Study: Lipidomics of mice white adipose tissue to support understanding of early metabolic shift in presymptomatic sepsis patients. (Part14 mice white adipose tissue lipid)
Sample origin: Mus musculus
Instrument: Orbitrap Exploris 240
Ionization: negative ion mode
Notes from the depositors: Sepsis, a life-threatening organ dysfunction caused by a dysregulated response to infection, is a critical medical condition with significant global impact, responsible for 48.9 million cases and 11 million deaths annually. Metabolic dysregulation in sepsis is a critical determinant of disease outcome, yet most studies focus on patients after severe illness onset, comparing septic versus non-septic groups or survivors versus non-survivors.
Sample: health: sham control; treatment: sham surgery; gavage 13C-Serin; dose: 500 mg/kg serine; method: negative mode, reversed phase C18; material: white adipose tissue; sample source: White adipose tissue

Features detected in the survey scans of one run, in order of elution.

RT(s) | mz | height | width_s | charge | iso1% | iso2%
831 | 778.617 | 7.5e5 | 4 | 1 | 49 | -
831 | 1102.257 | 5.5e5 | 4 | 1 | 93 | 70
831 | 567.088 | 4.6e5 | 4 | 1 | 49 | -
831 | 724.609 | 4.3e5 | 3 | - | - | -
831 | 1010.132 | 3.2e5 | 5 | - | - | -
831 | 494.106 | 2.8e5 | 14 | - | - | -
831 | 628.544 | 2.5e5 | 4 | - | - | -
831 | 966.659 | 2.2e5 | 3 | - | - | -
831 | 502.137 | 2.0e5 | 13 | - | - | -
831 | 256.955 | 2.0e5 | 14 | - | - | -
832 | 648.593 | 1.3e6 | 3 | 1 | 41 | 15
832 | 1145.095 | 9.3e5 | 5 | 1 | 94 | 105
832 | 638.573 | 7.8e5 | 4 | 1 | 51 | -
832 | 844.646 | 7.5e5 | 3 | 1 | 58 | 34
832 | 727.621 | 6.6e5 | 4 | 1 | 42 | -
832 | 922.660 | 6.4e5 | 3 | 1 | 53 | 17
832 | 793.516 | 6.1e5 | 4 | 1 | 41 | -
832 | 461.116 | 6.0e5 | 4 | 1 | 33 | 26
832 | 1169.238 | 5.8e5 | 4 | 1 | 102 | 106
832 | 939.641 | 5.2e5 | 3 | 1 | 77 | 71
832 | 803.105 | 3.8e5 | 4 | - | - | -
832 | 809.435 | 3.7e5 | 3 | 1 | 47 | 96
832 | 1017.658 | 3.5e5 | 3 | 1 | 75 | -
832 | 804.106 | 3.2e5 | 4 | 1 | 70 | -
832 | 655.563 | 3.0e5 | 3 | - | - | -
832 | 492.109 | 2.8e5 | 12 | - | - | -
832 | 893.155 | 2.6e5 | 4 | 1 | 78 | 86
832 | 706.560 | 2.5e5 | 4 | - | - | -
832 | 990.647 | 2.3e5 | 3 | - | - | -
832 | 870.622 | 1.9e5 | 9 | - | - | -
833 | 859.690 | 1.0e6 | 4 | 1 | 51 | 19
833 | 736.570 | 8.3e5 | 3 | 1 | 38 | -
833 | 773.457 | 7.8e5 | 4 | 1 | 50 | 85
833 | 783.487 | 6.7e5 | 4 | 1 | 67 | 42
833 | 798.601 | 5.9e5 | 5 | 1 | 58 | -
833 | 1247.217 | 5.0e5 | 5 | 1 | 121 | -
833 | 707.573 | 5.0e5 | 3 | 1 | 49 | -
833 | 750.586 | 4.2e5 | 5 | 1 | 54 | -
833 | 1430.120 | 3.6e5 | 14 | - | - | -
833 | 1163.215 | 3.6e5 | 4 | 1 | 62 | -
833 | 808.576 | 3.4e5 | 3 | 1 | 55 | -
833 | 1472.344 | 2.5e5 | 3 | 1 | 115 | 88
833 | 927.677 | 2.1e5 | 5 | 1 | 56 | -
833 | 668.583 | 1.3e6 | 4 | 1 | 46 | 12
833 | 658.554 | 6.2e5 | 4 | 1 | 48 | 37
833 | 818.628 | 4.2e5 | 6 | 1 | 52 | 47
833 | 896.643 | 3.9e5 | 4 | 1 | 54 | -
833 | 1279.299 | 2.3e5 | 3 | 1 | 75 | -
833 | 527.447 | 1.9e5 | 3 | - | - | -
833 | 1490.330 | 1.9e5 | 3 | - | - | -
834 | 776.602 | 1.0e6 | 4 | 1 | 44 | -
834 | 698.585 | 9.1e5 | 5 | 1 | 64 | -
834 | 1263.139 | 6.6e5 | 6 | 1 | 112 | -
834 | 1266.231 | 5.4e5 | 12 | - | - | -
834 | 833.675 | 5.0e5 | 5 | 1 | 44 | -
834 | 725.606 | 4.6e5 | 5 | - | - | -
834 | 772.586 | 4.4e5 | 7 | 1 | 45 | -
834 | 726.622 | 3.2e5 | 7 | - | - | -
834 | 1427.118 | 2.4e5 | 13 | - | - | -
834 | 716.596 | 1.9e5 | 3 | - | - | -
835 | 680.576 | 4.9e5 | 3 | 1 | 58 | -
835 | 848.616 | 3.4e5 | 3 | 1 | 53 | -
836 | 1343.191 | 3.0e5 | 5 | 1 | 70 | -
836 | 1397.211 | 2.7e5 | 5 | - | - | -
837 | 822.600 | 7.7e5 | 4 | 1 | 66 | -
837 | 1037.234 | 6.2e5 | 3 | - | - | -
837 | 1093.222 | 5.2e5 | 5 | - | - | -
837 | 1012.200 | 4.1e5 | 12 | 1 | 96 | 58
837 | 1293.199 | 4.1e5 | 4 | - | - | -
837 | 737.604 | 3.7e5 | 5 | 1 | 45 | -
837 | 871.690 | 3.6e5 | 5 | 1 | 81 | -
837 | 1095.221 | 3.3e5 | 6 | - | - | -
837 | 288.937 | 2.9e5 | 8 | - | - | -
837 | 1281.295 | 2.2e5 | 6 | - | - | -
837 | 203.087 | 1.3e6 | 4 | - | - | -
837 | 1346.226 | 1.2e6 | 6 | - | - | -
837 | 710.586 | 1.0e6 | 4 | - | - | -
837 | 1273.303 | 9.0e5 | 4 | 1 | 108 | -
837 | 664.588 | 8.5e5 | 3 | 1 | 41 | -
837 | 952.234 | 8.3e5 | 4 | 1 | 88 | 75
837 | 951.233 | 8.1e5 | 4 | - | - | -
837 | 298.047 | 7.2e5 | 4 | - | - | -
837 | 1038.236 | 6.8e5 | 3 | 1 | 104 | -
837 | 1169.238 | 6.4e5 | 4 | 1 | 98 | -
837 | 299.044 | 5.5e5 | 4 | - | - | -
837 | 1248.500 | 5.3e5 | 3 | - | - | -
837 | 203.074 | 5.3e5 | 4 | - | - | -
837 | 1026.251 | 5.0e5 | 3 | 1 | 91 | 53
837 | 1091.223 | 4.0e5 | 5 | 1 | 102 | -
837 | 674.609 | 3.7e5 | 4 | - | - | -
837 | 1359.300 | 3.6e5 | 4 | 1 | 114 | 100
837 | 788.602 | 3.5e5 | 4 | 1 | 77 | -
837 | 201.071 | 3.4e5 | 5 | - | - | -
837 | 877.214 | 3.1e5 | 3 | 1 | 77 | -
837 | 1262.287 | 3.0e5 | 4 | 1 | 64 | -
838 | 1099.201 | 1.3e6 | 4 | 1 | 70 | -
838 | 1097.200 | 9.6e5 | 5 | 1 | 101 | -
838 | 521.082 | 7.8e5 | 4 | 1 | 46 | 35
838 | 311.169 | 5.5e5 | 437 | - | - | -
838 | 1364.142 | 4.1e5 | 6 | 1 | 109 | 102
838 | 1172.234 | 3.7e5 | 5 | - | - | -
838 | 1152.189 | 2.9e5 | 5 | - | - | -
838 | 935.112 | 2.8e5 | 5 | 1 | 82 | 84
838 | 576.863 | 2.4e5 | 8 | - | - | -
838 | 1398.212 | 2.3e5 | 5 | 1 | 70 | -
838 | 1151.189 | 2.1e5 | 7 | - | - | -
838 | 1374.184 | 2.0e5 | 5 | 1 | 117 | 87
838 | 1362.143 | 2.0e5 | 5 | 1 | 114 | -
838 | 1342.192 | 5.8e5 | 6 | - | - | -
838 | 1101.260 | 5.1e5 | 5 | 1 | 104 | 91
838 | 1386.173 | 2.9e5 | 6 | 1 | 133 | -
839 | 913.662 | 4.3e5 | 4 | 1 | 83 | -
840 | 1204.178 | 1.4e6 | 5 | 1 | 88 | 52
840 | 1265.227 | 5.0e5 | 32 | - | - | -
840 | 1212.221 | 3.8e5 | 3 | 1 | 94 | 102
840 | 924.670 | 1.9e5 | 7 | - | - | -
840 | 671.100 | 1.8e5 | 4 | 1 | 65 | -
840 | 1194.162 | 1.1e6 | 3 | 1 | 82 | 63
840 | 1193.164 | 8.7e5 | 3 | - | - | -
840 | 1183.268 | 8.2e5 | 3 | 1 | 115 | 101
840 | 1192.163 | 7.0e5 | 3 | - | - | -
840 | 1267.226 | 6.5e5 | 31 | 1 | 82 | 56
840 | 941.656 | 6.2e5 | 4 | 1 | 63 | 69
840 | 1202.192 | 6.0e5 | 3 | - | - | -
840 | 1184.133 | 4.4e5 | 3 | 1 | 94 | 90
840 | 1183.134 | 3.0e5 | 3 | - | - | -
840 | 968.675 | 2.6e5 | 3 | - | - | -
840 | 1019.674 | 2.2e5 | 3 | 1 | 98 | -
840 | 1283.097 | 2.0e5 | 5 | - | - | -
841 | 1203.176 | 1.1e6 | 6 | - | - | -
841 | 858.667 | 7.7e5 | 4 | 1 | 53 | -
841 | 926.655 | 2.1e5 | 3 | 1 | 57 | -
842 | 901.703 | 2.3e5 | 4 | 1 | 52 | 40
842 | 848.637 | 2.0e5 | 5 | 1 | 77 | 82
842 | 898.654 | 3.0e5 | 7 | 1 | 61 | -
843 | 507.121 | 1.5e6 | 5 | 1 | 45 | 30
843 | 1234.258 | 8.3e5 | 3 | 1 | 102 | 83
843 | 1038.234 | 3.6e5 | 4 | 1 | 94 | -
843 | 995.078 | 3.5e5 | 5 | 1 | 98 | 99
843 | 1301.243 | 2.2e5 | 4 | 1 | 125 | -
844 | 754.656 | 7.6e5 | 4 | 1 | 46 | -
844 | 875.687 | 6.6e5 | 5 | 1 | 57 | -
844 | 1169.238 | 6.5e5 | 4 | 1 | 110 | 101
844 | 1233.258 | 6.3e5 | 4 | - | - | -
844 | 1093.220 | 5.9e5 | 4 | 1 | 76 | 62
844 | 1092.223 | 5.2e5 | 3 | - | - | -
844 | 1091.221 | 4.7e5 | 4 | - | - | -
844 | 1011.200 | 4.1e5 | 12 | - | - | -
844 | 744.627 | 3.7e5 | 4 | 1 | 43 | 43
844 | 856.688 | 3.1e5 | 4 | 1 | 67 | -
844 | 1037.234 | 2.9e5 | 5 | - | - | -
844 | 879.142 | 2.8e5 | 5 | - | - | -
844 | 640.589 | 2.2e5 | 5 | - | - | -
844 | 822.644 | 2.0e5 | 5 | - | - | -
845 | 789.144 | 1.3e6 | 4 | 1 | 69 | 64
845 | 1207.261 | 8.9e5 | 3 | 1 | 73 | -
845 | 637.589 | 8.0e5 | 5 | 1 | 42 | -
845 | 1205.262 | 7.0e5 | 3 | - | - | -
845 | 261.892 | 2.8e5 | 8 | - | - | -
845 | 1210.258 | 2.0e5 | 3 | - | - | -
846 | 830.672 | 5.2e5 | 4 | 1 | 48 | -
846 | 705.576 | 4.6e5 | 3 | - | - | -
846 | 654.579 | 4.2e5 | 4 | 1 | 43 | -
846 | 736.646 | 2.4e5 | 3 | - | - | -
846 | 627.559 | 2.4e5 | 4 | 1 | 43 | -
846 | 215.868 | 2.3e5 | 7 | - | - | -
846 | 210.950 | 2.1e5 | 12 | - | - | -
846 | 229.920 | 2.0e5 | 7 | - | - | -
846 | 820.642 | 2.0e5 | 4 | - | - | -
846 | 219.845 | 5.8e5 | 8 | - | - | -
846 | 207.837 | 4.7e5 | 5 | - | - | -
846 | 221.025 | 4.6e5 | 8 | - | - | -
846 | 205.840 | 4.5e5 | 6 | - | - | -
846 | 221.843 | 3.4e5 | 8 | - | - | -
846 | 339.200 | 3.1e5 | 437 | - | - | -
846 | 1414.156 | 2.9e5 | 9 | 1 | 120 | 104
846 | 256.955 | 2.4e5 | 9 | - | - | -
846 | 502.138 | 2.4e5 | 6 | - | - | -
846 | 775.474 | 2.3e5 | 3 | - | - | -
846 | 1427.116 | 2.3e5 | 7 | - | - | -
846 | 790.394 | 2.3e5 | 3 | - | - | -
846 | 225.897 | 2.2e5 | 9 | - | - | -
846 | 239.949 | 2.2e5 | 8 | - | - | -
846 | 763.541 | 2.2e5 | 3 | - | - | -
846 | 255.822 | 1.9e5 | 5 | - | - | -
846 | 650.609 | 1.9e5 | 3 | - | - | -
847 | 686.586 | 1.5e6 | 3 | 1 | 43 | 39
847 | 720.371 | 1.2e6 | 4 | 1 | 37 | -
847 | 764.602 | 7.2e5 | 4 | 1 | 52 | -
847 | 242.943 | 6.7e5 | 89 | - | - | -
847 | 1367.149 | 6.5e5 | 5 | 1 | 112 | -
847 | 713.605 | 6.1e5 | 4 | 1 | 53 | -
847 | 378.918 | 4.6e5 | 29 | - | - | -
847 | 492.109 | 3.0e5 | 5 | - | - | -
847 | 226.966 | 2.7e5 | 11 | - | - | -
847 | 494.106 | 2.7e5 | 6 | - | - | -
847 | 1277.300 | 2.6e5 | 4 | - | - | -
847 | 446.905 | 2.5e5 | 10 | - | - | -
847 | 421.226 | 2.3e5 | 6 | - | - | -
847 | 371.901 | 2.1e5 | 10 | - | - | -
847 | 493.242 | 2.0e5 | 8 | - | - | -
847 | 205.988 | 1.9e5 | 14 | - | - | -
848 | 1279.298 | 4.7e5 | 3 | 1 | 60 | 44
848 | 1278.300 | 3.6e5 | 3 | - | - | -
848 | 730.575 | 3.5e5 | 4 | 1 | 46 | -
848 | 1122.208 | 2.6e5 | 5 | - | - | -
848 | 1481.145 | 2.5e5 | 6 | 1 | 89 | 109
848 | 1431.120 | 2.0e5 | 24 | 1 | 73 | -
848 | 678.604 | 6.8e5 | 4 | 1 | 41 | -
848 | 1187.252 | 6.3e5 | 4 | 1 | 93 | -
848 | 823.451 | 5.9e5 | 5 | 1 | 60 | 96
848 | 1421.177 | 5.2e5 | 5 | 1 | 88 | 108
848 | 936.112 | 2.5e5 | 6 | 1 | 75 | 47
848 | 1175.287 | 2.2e5 | 7 | - | - | -
848 | 692.620 | 2.2e5 | 4 | 1 | 61 | -
848 | 440.888 | 2.1e5 | 38 | - | - | -
848 | 744.533 | 1.9e5 | 3 | - | - | -
849 | 822.592 | 1.3e6 | 4 | 1 | 63 | 27
849 | 1097.201 | 9.4e5 | 5 | 1 | 96 | 104
849 | 802.624 | 8.5e5 | 5 | 1 | 56 | 24
849 | 1353.191 | 6.8e5 | 9 | 1 | 122 | -
849 | 838.573 | 4.8e5 | 4 | 1 | 48 | -
849 | 760.575 | 4.1e5 | 4 | 1 | 58 | -
849 | 1429.117 | 3.3e5 | 8 | - | - | -
849 | 1379.136 | 2.6e5 | 3 | 1 | 83 | -
849 | 935.111 | 2.5e5 | 6 | - | - | -
849 | 724.644 | 2.4e5 | 4 | - | - | -
849 | 1313.185 | 2.3e5 | 9 | - | - | -
849 | 1413.156 | 2.2e5 | 12 | - | - | -
849 | 1400.229 | 2.0e5 | 7 | 1 | 74 | 56
849 | 1173.290 | 1.9e5 | 9 | - | - | -
850 | 1372.239 | 1.0e6 | 3 | 1 | 75 | 48
850 | 1221.131 | 1.0e6 | 9 | - | - | -
850 | 1362.205 | 9.2e5 | 4 | 1 | 95 | 91
850 | 844.589 | 6.5e5 | 4 | 1 | 61 | -
850 | 766.573 | 5.6e5 | 4 | 1 | 40 | 36
850 | 747.626 | 5.0e5 | 3 | 1 | 60 | -
850 | 1145.095 | 4.5e5 | 8 | 1 | 98 | 84
850 | 310.931 | 4.3e5 | 84 | - | - | -
850 | 875.519 | 4.1e5 | 4 | 1 | 49 | -
850 | 792.575 | 4.0e5 | 4 | - | - | -
850 | 1002.715 | 3.4e5 | 5 | 1 | 59 | -
850 | 581.526 | 1.9e5 | 12 | - | - | -
850 | 842.672 | 6.0e5 | 5 | 1 | 60 | 21
850 | 1357.189 | 5.1e5 | 23 | 1 | 56 | 36
850 | 756.590 | 3.6e5 | 7 | 1 | 47 | -
850 | 652.589 | 3.3e5 | 5 | - | - | -
850 | 1223.129 | 3.0e5 | 8 | 1 | 48 | -
850 | 653.591 | 2.3e5 | 3 | - | - | -
850 | 943.506 | 2.1e5 | 3 | - | - | -
850 | 790.617 | 2.1e5 | 3 | - | - | -
850 | 389.076 | 1.9e5 | 3 | - | - | -
851 | 750.625 | 1.0e6 | 4 | 1 | 54 | -
851 | 636.593 | 9.0e5 | 4 | - | - | -
851 | 722.630 | 6.1e5 | 5 | 1 | 49 | -
851 | 767.615 | 3.6e5 | 3 | - | - | -
851 | 740.595 | 2.5e5 | 3 | - | - | -
851 | 781.514 | 2.0e5 | 3 | - | - | -
851 | 1266.226 | 6.1e5 | 20 | - | - | -
851 | 521.083 | 4.5e5 | 4 | 1 | 44 | -
852 | 1143.206 | 2.4e5 | 3 | 1 | 94 | 93
853 | 724.602 | 6.6e5 | 5 | - | - | -
853 | 1190.238 | 6.1e5 | 9 | 1 | 93 | 74
853 | 1028.732 | 2.0e5 | 8 | 1 | 83 | -
853 | 240.058 | 1.3e6 | 4 | 1 | 13 | -
853 | 1400.183 | 1.1e6 | 5 | - | - | -
853 | 241.057 | 9.3e5 | 4 | - | - | -
853 | 1025.252 | 8.4e5 | 3 | 1 | 89 | 93
853 | 203.087 | 7.6e5 | 9 | - | - | -
853 | 1321.535 | 4.5e5 | 3 | 1 | 100 | -
853 | 1436.311 | 4.1e5 | 4 | 1 | 61 | 29
853 | 1099.272 | 3.8e5 | 5 | - | - | -
853 | 203.074 | 3.1e5 | 5 | - | - | -
853 | 885.706 | 3.0e5 | 3 | - | - | -
853 | 951.233 | 2.9e5 | 5 | - | - | -
853 | 688.625 | 2.8e5 | 4 | 1 | 37 | -
853 | 1334.303 | 2.8e5 | 4 | 1 | 89 | -
853 | 201.071 | 2.0e5 | 3 | - | - | -
853 | 671.099 | 2.0e5 | 3 | - | - | -
854 | 1347.323 | 6.7e5 | 3 | 1 | 129 | -
854 | 1100.273 | 5.3e5 | 4 | 1 | 85 | 56
854 | 298.047 | 5.0e5 | 5 | - | - | -
854 | 1336.303 | 3.4e5 | 3 | - | - | -
854 | 299.044 | 3.3e5 | 4 | - | - | -
854 | 1438.162 | 3.3e5 | 4 | 1 | 96 | 97
854 | 445.084 | 3.0e5 | 4 | - | - | -
854 | 953.233 | 2.7e5 | 3 | - | - | -
854 | 1376.247 | 2.2e5 | 3 | 1 | 105 | 79
854 | 1449.206 | 2.0e5 | 4 | 1 | 72 | 83
855 | 1410.216 | 1.5e6 | 6 | 1 | 127 | -
855 | 1420.246 | 1.1e6 | 6 | 1 | 120 | -
855 | 995.665 | 4.2e5 | 4 | 1 | 53 | -
855 | 1425.239 | 3.6e5 | 5 | 1 | 62 | -
855 | 1461.200 | 3.4e5 | 25 | 1 | 111 | 84
855 | 1130.265 | 2.5e5 | 5 | - | - | -
855 | 1129.264 | 2.2e5 | 6 | - | - | -
855 | 872.637 | 1.1e6 | 4 | 1 | 53 | -
855 | 927.678 | 1.0e6 | 5 | 1 | 49 | 16
855 | 914.685 | 3.4e5 | 7 | 1 | 53 | -
855 | 1131.262 | 2.9e5 | 5 | - | - | -
855 | 1352.319 | 2.8e5 | 7 | 1 | 70 | -
856 | 849.661 | 2.6e5 | 5 | 1 | 80 | 51
857 | 862.654 | 1.2e6 | 6 | 1 | 50 | 42
857 | 888.669 | 1.1e6 | 6 | 1 | 79 | 33
857 | 940.669 | 1.0e6 | 4 | 1 | 47 | 20
857 | 1162.164 | 4.2e5 | 5 | - | - | -
857 | 685.543 | 4.2e5 | 3 | 1 | 40 | -
857 | 757.505 | 3.4e5 | 3 | - | - | -
857 | 1008.658 | 3.4e5 | 4 | 1 | 51 | -
857 | 956.655 | 2.6e5 | 5 | 1 | 81 | 32
857 | 925.595 | 2.3e5 | 3 | 1 | 64 | -
857 | 1445.246 | 2.2e5 | 6 | - | - | -
857 | 930.641 | 2.2e5 | 6 | - | - | -
857 | 826.675 | 2.1e5 | 3 | 1 | 74 | -
857 | 1327.195 | 2.0e5 | 9 | - | - | -
858 | 1356.190 | 6.9e5 | 24 | - | - | -
858 | 893.155 | 3.6e5 | 7 | 1 | 83 | 78
858 | 756.372 | 3.4e5 | 5 | 1 | 46 | 101
858 | 766.400 | 3.3e5 | 5 | 1 | 41 | 71
858 | 1414.151 | 3.1e5 | 9 | - | - | -
858 | 1416.150 | 2.9e5 | 10 | - | - | -
858 | 874.639 | 2.8e5 | 7 | 1 | 49 | -
858 | 1430.118 | 2.5e5 | 30 | - | - | -
858 | 1143.205 | 2.1e5 | 3 | 1 | 88 | -
859 | 938.685 | 6.4e5 | 5 | 1 | 61 | -
859 | 1361.209 | 4.1e5 | 12 | 1 | 123 | -
859 | 1286.245 | 3.2e5 | 3 | 1 | 115 | -
859 | 1328.193 | 2.1e5 | 8 | 1 | 74 | 39
859 | 210.950 | 1.9e5 | 12 | - | - | -
860 | 1268.175 | 1.5e6 | 4 | 1 | 77 | 68
860 | 1257.287 | 9.6e5 | 3 | 1 | 102 | 104
860 | 1266.174 | 8.4e5 | 3 | 1 | 106 | -
860 | 1276.212 | 6.6e5 | 4 | 1 | 118 | -
860 | 817.574 | 5.3e5 | 4 | 1 | 54 | 18
860 | 785.564 | 4.4e5 | 4 | 1 | 59 | 48
860 | 1258.152 | 3.8e5 | 4 | 1 | 95 | 97
860 | 1256.153 | 2.3e5 | 3 | 1 | 102 | -
860 | 680.620 | 2.2e5 | 3 | 1 | 57 | -
861 | 206.973 | 1.2e6 | 12 | - | - | -
861 | 221.025 | 2.8e5 | 12 | - | - | -
861 | 261.892 | 2.8e5 | 9 | - | - | -
861 | 1308.277 | 6.1e5 | 4 | 1 | 97 | 75
861 | 1307.276 | 4.2e5 | 4 | - | - | -
861 | 219.845 | 3.9e5 | 10 | - | - | -
861 | 207.837 | 3.0e5 | 9 | - | - | -
861 | 1375.263 | 2.4e5 | 4 | 1 | 128 | 106
861 | 494.106 | 2.0e5 | 9 | - | - | -
862 | 205.840 | 2.9e5 | 8 | - | - | -
862 | 221.842 | 2.4e5 | 10 | - | - | -
862 | 215.868 | 2.1e5 | 7 | - | - | -
862 | 1372.162 | 1.9e5 | 25 | - | - | -
863 | 664.624 | 6.0e5 | 5 | 1 | 45 | -
863 | 799.519 | 5.2e5 | 4 | 1 | 49 | -
863 | 789.489 | 4.1e5 | 4 | 1 | 51 | 68
863 | 809.547 | 3.6e5 | 4 | 1 | 53 | -
863 | 825.466 | 2.0e5 | 3 | - | - | -
863 | 492.109 | 1.9e5 | 10 | - | - | -
863 | 914.687 | 4.6e5 | 6 | 1 | 76 | 19
863 | 1415.148 | 3.4e5 | 10 | - | - | -
863 | 1417.145 | 2.4e5 | 19 | - | - | -
863 | 826.634 | 2.1e5 | 5 | 1 | 62 | -
864 | 738.661 | 4.6e5 | 5 | 1 | 55 | -
864 | 771.479 | 2.3e5 | 4 | 1 | 68 | 66
865 | 760.607 | 1.4e6 | 4 | 1 | 47 | 13
865 | 709.610 | 1.2e6 | 4 | - | - | -
865 | 682.591 | 1.2e6 | 4 | - | - | -
865 | 684.618 | 8.2e5 | 3 | 1 | 48 | 14
865 | 752.602 | 5.9e5 | 3 | 1 | 37 | -
865 | 674.586 | 4.2e5 | 3 | 1 | 41 | 40
865 | 781.507 | 2.6e5 | 5 | 1 | 57 | -
865 | 705.599 | 1.9e5 | 3 | - | - | -
865 | 676.624 | 1.3e6 | 4 | 1 | 39 | 12
865 | 683.594 | 1.1e6 | 5 | - | - | -
865 | 924.675 | 9.7e5 | 5 | 1 | 60 | 16
865 | 846.658 | 9.1e5 | 4 | 1 | 55 | 44
865 | 811.518 | 5.9e5 | 3 | 1 | 52 | 36
865 | 734.591 | 5.7e5 | 3 | - | - | -
865 | 821.547 | 5.5e5 | 3 | 1 | 45 | -
865 | 735.603 | 5.1e5 | 3 | 1 | 42 | -
865 | 1458.203 | 4.8e5 | 24 | - | - | -
865 | 801.487 | 4.6e5 | 3 | - | - | -
865 | 800.617 | 4.4e5 | 5 | 1 | 49 | -
865 | 873.677 | 4.1e5 | 3 | 1 | 42 | -
865 | 1457.202 | 3.3e5 | 29 | - | - | -
865 | 803.487 | 3.1e5 | 3 | - | - | -
865 | 684.586 | 2.6e5 | 4 | 1 | 61 | -
865 | 836.608 | 2.6e5 | 3 | 1 | 65 | -
865 | 839.464 | 2.1e5 | 3 | - | - | -
865 | 804.635 | 1.9e5 | 3 | - | - | -
866 | 764.601 | 1.3e6 | 3 | 1 | 48 | -
866 | 1307.185 | 1.1e6 | 15 | 1 | 122 | -
866 | 656.575 | 5.2e5 | 4 | 1 | 54 | 40
866 | 1422.174 | 5.2e5 | 11 | 1 | 99 | 81
866 | 736.646 | 4.9e5 | 5 | 1 | 42 | -
866 | 1460.202 | 4.1e5 | 36 | - | - | -
866 | 1421.171 | 3.4e5 | 10 | - | - | -
866 | 992.661 | 3.3e5 | 4 | 1 | 59 | -
867 | 1097.201 | 8.1e5 | 5 | 1 | 95 | 105
867 | 1187.251 | 7.7e5 | 5 | - | - | -
867 | 1192.237 | 3.3e5 | 10 | - | - | -
